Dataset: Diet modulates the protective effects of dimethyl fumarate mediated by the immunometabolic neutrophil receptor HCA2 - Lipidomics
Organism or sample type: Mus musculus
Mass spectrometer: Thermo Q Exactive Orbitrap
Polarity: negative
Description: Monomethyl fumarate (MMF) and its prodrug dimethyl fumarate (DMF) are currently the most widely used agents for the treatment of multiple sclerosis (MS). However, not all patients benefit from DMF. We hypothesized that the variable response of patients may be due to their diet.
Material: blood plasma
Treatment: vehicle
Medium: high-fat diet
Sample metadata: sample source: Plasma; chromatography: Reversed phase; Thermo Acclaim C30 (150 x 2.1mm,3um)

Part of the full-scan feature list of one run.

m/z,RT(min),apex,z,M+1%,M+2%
1163.256,12.43,2.0e5,-,-,-
1682.241,12.43,1.9e5,1,106,64
2386.497,12.43,1.8e5,1,114,102
1750.226,12.43,1.7e5,1,76,-
325.185,12.43,1.6e5,-,-,-
1181.759,12.43,1.6e5,2,166,-
1562.897,12.43,1.5e5,1,97,-
2276.487,12.43,1.4e5,1,145,107
862.556,12.43,1.4e5,1,63,-
1618.140,12.43,1.4e5,1,100,-
1720.251,12.43,1.4e5,1,122,-
1882.194,12.43,1.4e5,-,-,-
1481.740,12.43,1.4e5,3,151,-
2348.480,12.43,1.3e5,1,128,86
370.225,12.43,1.3e5,-,-,-
1678.237,12.43,1.3e5,1,103,-
926.653,12.43,1.2e5,-,-,-
1546.160,12.43,1.2e5,-,-,-
870.548,12.43,1.1e5,-,-,-
1724.141,12.43,1.1e5,1,133,86
1969.191,12.43,1.1e5,-,-,-
1163.754,12.43,1.1e5,-,-,-
1915.180,12.43,1.0e5,1,108,-
339.201,12.43,9.0e4,-,-,-
1788.238,12.43,8.8e4,1,133,-
1644.217,12.43,8.6e4,-,-,-
1887.204,12.43,8.6e4,-,-,-
1008.573,12.43,8.5e4,-,-,-
1096.542,12.43,8.4e4,-,-,-
1792.128,12.43,8.3e4,1,109,-
1712.209,12.43,7.3e4,-,-,-
1641.229,12.43,7.2e4,-,-,-
1630.880,12.43,7.0e4,-,-,-
409.312,12.43,7.0e4,-,-,-
2266.482,12.43,6.7e4,1,109,-
940.585,12.43,6.7e4,1,86,-
944.478,12.43,6.3e4,-,-,-
1651.364,12.43,6.2e4,-,-,-
861.598,12.43,5.9e4,-,-,-
1780.192,12.43,5.8e4,-,-,-
